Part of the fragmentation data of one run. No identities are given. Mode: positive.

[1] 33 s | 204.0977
dominant [>50%]: 204.1015
minor [5-20%]: 80.0469 112.1109 116.0699 116.9974 126.0587 130.0490 140.1139 141.0175 144.0427 144.0801 145.0675 151.0726 155.0443 158.0923 158.1184 159.0062 161.0619 162.0777 182.0352 184.1937 186.1101

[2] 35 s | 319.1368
dominant [>50%]: 319.1339
minor [5-20%]: 95.0495 133.0633 140.0735 168.9943 170.0841 175.1015 186.0901 187.0864 189.0057 191.0705 198.8018 201.0980 203.0473 215.1300 239.1094 243.0409 289.1241 299.1443 299.1735 317.1586 317.1991

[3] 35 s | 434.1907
dominant [>50%]: 434.1854
major [20-50%]: 416.1863
minor [5-20%]: 99.0433 163.9966 169.0990 183.1135 187.0738 189.0325 201.0604 239.1127 239.1902 255.0745 270.0489 272.1284 274.1356 320.1182 334.1698 348.1369 376.0132 390.1970 392.1778 417.0781

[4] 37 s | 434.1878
dominant [>50%]: 434.1856
minor [5-20%]: 124.0351 129.1021 133.0458 140.0645 167.1082 192.0381 201.0690 213.8811 233.1198 235.0639 304.1053 341.1356 341.9781 350.1009 356.1456 372.0775 388.1812 392.1942 416.9696 417.1387 432.2135

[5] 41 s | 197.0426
dominant [>50%]: 197.0435
minor [5-20%]: 81.0345 83.0509 108.0824 115.0396 116.0111 146.0311 168.0997 172.9837 175.0993 178.0735 179.0967 180.0285 186.0477 188.0952

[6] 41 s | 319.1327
dominant [>50%]: 185.1276
major [20-50%]: 130.0432 140.1444 143.0571 153.0527 156.0752 165.0986 168.0443 187.1420 200.1422 201.0728 204.0232 208.9969 210.0629 214.1078 215.1118 221.9839 228.0646 238.0968 256.0821 287.0303 315.0487

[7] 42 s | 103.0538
dominant [>50%]: 103.0534
minor [5-20%]: 77.0379

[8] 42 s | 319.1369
dominant [>50%]: 319.1359
minor [5-20%]: 264.9254 273.9845 299.1258 300.1283 316.1922
trace [<5%]: 133.0826 157.1437 185.1286 203.1051 207.0555 213.0030 231.0051 245.0946 267.0285 273.0575 297.0376 299.1922 301.1711 317.0778 317.1353 317.2034

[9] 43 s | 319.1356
dominant [>50%]: 319.1354
minor [5-20%]: 86.0941 241.1230
trace [<5%]: 117.0413 130.0811 143.0606 157.1338 175.1086 178.1242 190.0455 199.1718 214.0041 255.8751 267.8835 272.1079 274.0756 282.0093 293.0497 297.0448 302.1054 302.9537 304.1719

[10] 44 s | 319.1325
dominant [>50%]: 319.1337
minor [5-20%]: 99.1095 126.0014 141.0786 146.9954 153.0385 174.0770 179.1174 201.0675 221.0397 272.1469 317.0653 317.1750
trace [<5%]: 162.1404 189.1010 212.1247 214.1027 243.1062 243.1459 244.0201 272.9496 278.9721

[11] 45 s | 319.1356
dominant [>50%]: 319.1355
minor [5-20%]: 98.9900 129.1035 185.0943 199.1366 219.1371 221.0989 252.9476 257.1550 301.1280
trace [<5%]: 85.0868 97.0638 121.0668 128.0701 132.0797 171.0900 175.0744 228.0515 255.0606 296.0232 302.0503 309.1575

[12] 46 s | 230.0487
dominant [>50%]: 230.0502
major [20-50%]: 79.0540 100.0497 110.0626 117.0697 122.0526 126.0510 133.0293 152.9822 164.0422 166.0490 168.1336 169.0594 171.1491 176.9673 186.0235 188.9991 193.0476 205.9302 207.0915 216.9662 226.0603

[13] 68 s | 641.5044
dominant [>50%]: 144.0536 277.9794 287.0929 292.0734 294.1161 294.2265 446.9634 508.0971 601.8640 602.0299
major [20-50%]: 203.0717 269.1100 311.9489 352.8158 368.3475 369.1203 376.0144 436.9364 468.0659 474.8881 518.0100 533.5270

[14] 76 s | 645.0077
dominant [>50%]: 645.0134
major [20-50%]: 358.0826 468.0062 480.3733
minor [5-20%]: 113.0295 158.9943 232.0450 257.9325 303.0553 325.2292 370.0051 396.1792 435.0134 457.9842 458.7187 523.9153 548.1655 599.5126 602.0308 602.7800 622.0298 625.2061

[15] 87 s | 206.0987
dominant [>50%]: 188.0691
minor [5-20%]: 115.0565 118.0634 144.0832 146.0591 159.0893 189.0719
trace [<5%]: 125.0207 132.0783 143.0738

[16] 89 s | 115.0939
dominant [>50%]: 96.0807 115.0935
major [20-50%]: 97.0627 100.9425

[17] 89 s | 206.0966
dominant [>50%]: 188.0701
major [20-50%]: 144.0819 146.0587
minor [5-20%]: 118.0639 143.0738 159.0877 170.0571 189.0727
trace [<5%]: 131.0703 142.0634

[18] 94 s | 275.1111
dominant [>50%]: 275.1094
minor [5-20%]: 116.1552 130.0646 158.9274 231.0803 232.0789 241.0761 256.0928 257.0975 273.0826

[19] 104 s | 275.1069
dominant [>50%]: 275.1089
minor [5-20%]: 217.1066
trace [<5%]: 110.0686 156.9589 158.1018 169.8608 172.0711 175.0995 182.0626 183.1556 184.0815 188.9770 204.1030 219.0565 231.0822 232.0792 232.9200 234.8997 236.0871 240.0855 247.1115 257.0363

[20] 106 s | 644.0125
dominant [>50%]: 644.0059
minor [5-20%]: 170.0753 203.0236 257.0654 289.8857 312.0138 325.1038 369.1601 409.4922 427.9832 444.0290 501.5433 537.0400 559.5363 561.1955 582.1614 599.1526 600.3134 602.0322 641.0098
trace [<5%]: 624.2031 640.8712

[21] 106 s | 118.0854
dominant [>50%]: 118.0852
minor [5-20%]: 115.0331

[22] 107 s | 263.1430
dominant [>50%]: 261.1297
trace [<5%]: 129.9802 173.0916 230.9257

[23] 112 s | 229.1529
dominant [>50%]: 116.0698 229.1536
major [20-50%]: 86.0939
minor [5-20%]: 82.0627 86.1189 145.9285 158.1141 186.9509 192.0603 207.0518 211.0403 212.0912 222.0649
trace [<5%]: 165.0309 175.0731 202.0990 204.9668 211.1086

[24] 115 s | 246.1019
dominant [>50%]: 146.1649 188.0723 246.1015
major [20-50%]: 113.0565 122.0573 129.0681 132.0838 146.0591 156.0808 157.0541 193.0555 204.1020 204.9964 215.0800 215.1064 226.8799 229.1020 230.0680 230.0911 238.0385

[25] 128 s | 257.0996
dominant [>50%]: 257.0976
minor [5-20%]: 80.9672 116.0391 118.0672 119.0233 122.0577 126.0417 133.0298 133.0975 135.0407 151.0849 179.0376 180.1156 185.0946 189.1147 196.1035 211.0349 223.0604 240.9605 242.2660 246.0892 250.0258

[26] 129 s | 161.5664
dominant [>50%]: 139.0503
major [20-50%]: 126.0447 148.0532
minor [5-20%]: 77.9121 98.9753 100.9940 104.0315 119.0019 122.0431 135.0461 145.0215 149.0072 153.0924

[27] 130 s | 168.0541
dominant [>50%]: 168.0539
minor [5-20%]: 84.9589 111.0209 115.0064 126.0459 139.0512 143.9974 146.0411 148.0554 155.0480
trace [<5%]: 80.0570 113.0300 114.9639 116.9657 120.0119 122.0048 122.0787 123.0868 126.9907 145.0161 163.1247 164.9629

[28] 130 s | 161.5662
dominant [>50%]: 126.0430 139.0527 145.0156 148.0581
major [20-50%]: 84.9605 118.9996 135.0456
minor [5-20%]: 87.0428 104.0301 114.9693 118.0279 121.0774 122.0335 143.0021 144.0643 147.0043 149.1035

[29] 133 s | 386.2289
dominant [>50%]: 386.2278
major [20-50%]: 265.0779
minor [5-20%]: 110.0690 122.0725 126.0541 156.0783 167.0786 179.9819 181.0972 183.0668 190.0680 201.0442 223.0538 266.1145 283.0788 289.0997 323.0223 340.2129 341.2088 354.1527 361.3766 384.2128

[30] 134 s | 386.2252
dominant [>50%]: 386.2278
major [20-50%]: 283.0872 340.2150 363.0383
minor [5-20%]: 110.0711 130.0563 136.9216 141.0905 166.0284 195.1086 199.1027 202.9799 205.0459 223.0735 225.1553 237.1057 265.0772 284.0917 300.8481 305.1984 370.2005 384.2174

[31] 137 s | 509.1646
dominant [>50%]: 509.1688
minor [5-20%]: 90.0632 145.0729 170.0867 182.0749 191.0878 199.0873 208.0690 225.0887 227.0683 236.0029 255.0881 277.0989 296.1166 304.0821 322.0519 341.1431 352.0890 378.0694 381.1939 492.1301 507.2115

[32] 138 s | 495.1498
dominant [>50%]: 495.1486
minor [5-20%]: 138.0201 195.9791 210.8313 261.0076 261.0683 284.1086 319.1066 323.1125 352.1080 375.1987 420.2098 428.1456 453.6713 456.1859 475.9750 493.1859 493.2530
trace [<5%]: 237.0890 271.1206 394.0367 433.0529

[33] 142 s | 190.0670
dominant [>50%]: 190.0669
major [20-50%]: 161.0673
minor [5-20%]: 124.0281 126.0444 139.0490 146.0445 146.0610 148.0568 168.0516
trace [<5%]: 91.0581 100.0280 117.0406 127.0070 128.0675 144.0969 158.9948 167.9757 168.0275 169.0549

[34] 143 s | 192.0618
dominant [>50%]: 146.0591
minor [5-20%]: 86.9540 128.0501 167.9523
trace [<5%]: 134.0750 147.0630 155.0323

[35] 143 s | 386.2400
dominant [>50%]: 87.0411 130.0533 175.1013 230.1421 256.0226 298.0807 305.1609 337.6776 346.6722 354.1412 372.2248 384.1400 384.2189 386.2439
major [20-50%]: 166.0846 167.1167 221.0175 221.9876 274.9205 301.0460 360.2552 371.2220

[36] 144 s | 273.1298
dominant [>50%]: 273.1310
minor [5-20%]: 84.0798 86.0927 98.0619 100.0863 117.0697 137.0478 159.0742 163.0481 167.0745 193.0795 195.1471 198.1109 202.9958 211.0825 227.1326 231.0587 236.0859 256.0030 256.0902 256.1940 265.1428

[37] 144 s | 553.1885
dominant [>50%]: 553.1896
minor [5-20%]: 147.1119 152.8381 170.0965 214.0798 239.0548 243.0956 246.1504 321.2288 332.1603 351.1593 386.4701 392.9651 407.1945 439.2424 466.0467 473.1440 503.1050 533.1517 550.8569 551.1506 551.2644

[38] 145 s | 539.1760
dominant [>50%]: 539.1758
major [20-50%]: 419.2256
minor [5-20%]: 175.1086 197.0902 222.0521 320.1354 402.6508 415.9850 419.1889 420.2339 437.2383 467.1717 477.2565 505.1410 537.1671 537.2132
trace [<5%]: 132.0557 169.0601 189.0482 195.0541 405.1741 413.1649

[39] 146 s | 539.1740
dominant [>50%]: 539.1751
minor [5-20%]: 106.0516 129.0567 203.0973 270.1564 329.1280 336.9923 375.2032 419.2269 424.2106 437.2287 509.1059 523.2184 523.2581 536.6172 537.1437 537.2096
trace [<5%]: 301.1095 317.1094 318.1375 370.1005 393.8579

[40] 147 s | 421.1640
dominant [>50%]: 86.0945 92.0690 157.0508 215.1444 230.0491 231.1120 243.0657 246.1499 250.0616 250.1048 269.0702 270.1067 274.1157 276.0184 291.1203 321.7048 325.1587 362.1309 393.0033 408.8034 411.1602 419.1189

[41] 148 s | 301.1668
dominant [>50%]: 116.0689 151.0192 156.1377 157.1399 169.0098 172.9644 175.1113 179.1291 201.1259 204.1447 205.0938 205.1151 218.0191 221.1501 283.1487 291.1397
major [20-50%]: 81.0690 128.0708 180.1509 184.1138 267.1166 294.0716

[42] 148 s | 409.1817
dominant [>50%]: 407.1886 409.1815

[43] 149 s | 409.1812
dominant [>50%]: 407.1890 409.1837
minor [5-20%]: 349.1798

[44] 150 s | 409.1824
dominant [>50%]: 407.1891
minor [5-20%]: 349.1830 409.1868

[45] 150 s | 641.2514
dominant [>50%]: 371.2265
minor [5-20%]: 89.0589 133.0845 156.0111 177.1113 372.2315
trace [<5%]: 271.0328

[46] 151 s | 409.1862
dominant [>50%]: 407.1883
minor [5-20%]: 349.1833 409.1905

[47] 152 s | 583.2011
dominant [>50%]: 583.1991
major [20-50%]: 581.2219
minor [5-20%]: 109.0010 123.0427 150.0593 161.1039 175.0290 227.0740 271.0268 318.0788 320.2018 345.0459 438.1752 450.1718 463.2573 483.2065 493.7109 517.5923 558.0126 580.2447 580.2752 581.1689

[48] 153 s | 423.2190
dominant [>50%]: 421.1662 423.2186
minor [5-20%]: 136.0775 147.0121 159.0800 165.0699 176.0475 192.0662 258.0797 285.7242 300.0672 305.1499 363.0517 363.1606 369.1092 378.1800 391.1937 392.1988 405.1288 420.1012 421.2113 421.2501

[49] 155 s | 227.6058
dominant [>50%]: 205.0914
major [20-50%]: 139.0526 161.0624 163.0287 183.0761 189.0411 207.0531
minor [5-20%]: 145.0183 150.0915 152.0563 174.0706 180.1027 183.0537 206.0900 208.0969
trace [<5%]: 106.9645 133.1107 148.0551 181.0382 207.0881 225.0679

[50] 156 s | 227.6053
dominant [>50%]: 183.0759 205.0898 207.0528
major [20-50%]: 145.0178 161.0639 163.0273 189.0433
minor [5-20%]: 117.0406 119.0020 126.0433 138.0553 139.0522 148.0553 152.0575 174.0514 180.1012 181.0343 196.0852 205.0355 208.0549 208.0860 215.0554

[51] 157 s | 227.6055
dominant [>50%]: 183.0770 205.0903
major [20-50%]: 145.0171 161.0654 180.0997 189.0438 207.0539
minor [5-20%]: 107.0842 126.0470 139.0527 162.0762 163.0278 174.0704 181.0361 181.1044 193.1230 196.0877
trace [<5%]: 137.0814 138.0576 195.0544 208.0603 209.0577

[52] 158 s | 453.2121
dominant [>50%]: 451.2148
minor [5-20%]: 393.2095 453.2142

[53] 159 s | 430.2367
dominant [>50%]: 415.2531
major [20-50%]: 89.0593 133.0855
minor [5-20%]: 103.0377 177.1120 221.1378 416.2562
trace [<5%]: 87.0432

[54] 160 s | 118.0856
dominant [>50%]: 118.0857
minor [5-20%]: 91.0541

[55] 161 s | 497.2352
dominant [>50%]: 495.2411 497.2354
minor [5-20%]: 265.1063 495.2920

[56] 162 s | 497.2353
dominant [>50%]: 495.2399 497.2347

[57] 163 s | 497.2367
dominant [>50%]: 495.2413
major [20-50%]: 497.2367
minor [5-20%]: 437.2347

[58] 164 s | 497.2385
dominant [>50%]: 495.2416
minor [5-20%]: 437.2353 497.2408

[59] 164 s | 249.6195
dominant [>50%]: 227.1052
major [20-50%]: 145.0141 163.0275 189.0431 205.0907 207.0529
minor [5-20%]: 119.0844 124.9959 138.0509 139.0504 152.0632 155.9780 157.1039 161.0702 175.0284 181.0400 183.0767 203.0628 225.0875 233.0713 234.0728 236.1505

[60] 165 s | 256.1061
dominant [>50%]: 256.1058
major [20-50%]: 159.0466 183.0796 205.0907
minor [5-20%]: 77.0191 129.0702 146.0369 147.0360 148.1082 149.1301 156.9813 159.0818 162.0710 168.0504 174.0738 181.0594 185.0827 197.1193 204.0833 222.0083 227.1000 238.1667

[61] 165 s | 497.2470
dominant [>50%]: 495.2412
minor [5-20%]: 437.2354 497.2435

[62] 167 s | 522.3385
dominant [>50%]: 503.3062 520.3326
major [20-50%]: 89.0593 133.0854 177.1116 504.3100
minor [5-20%]: 221.1379 522.3391
trace [<5%]: 265.1641 505.3122

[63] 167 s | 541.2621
dominant [>50%]: 539.2693 541.2625

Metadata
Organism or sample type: Homo sapiens
Acquired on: maXis impact HD
Preparation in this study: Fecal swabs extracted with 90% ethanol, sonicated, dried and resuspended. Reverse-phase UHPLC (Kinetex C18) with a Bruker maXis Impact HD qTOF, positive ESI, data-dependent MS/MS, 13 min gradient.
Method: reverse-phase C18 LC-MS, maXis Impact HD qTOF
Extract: 90% ethanol-water
Material: stool (fecal swab)
Dataset: American Gut Phase 1 - Metabolomics
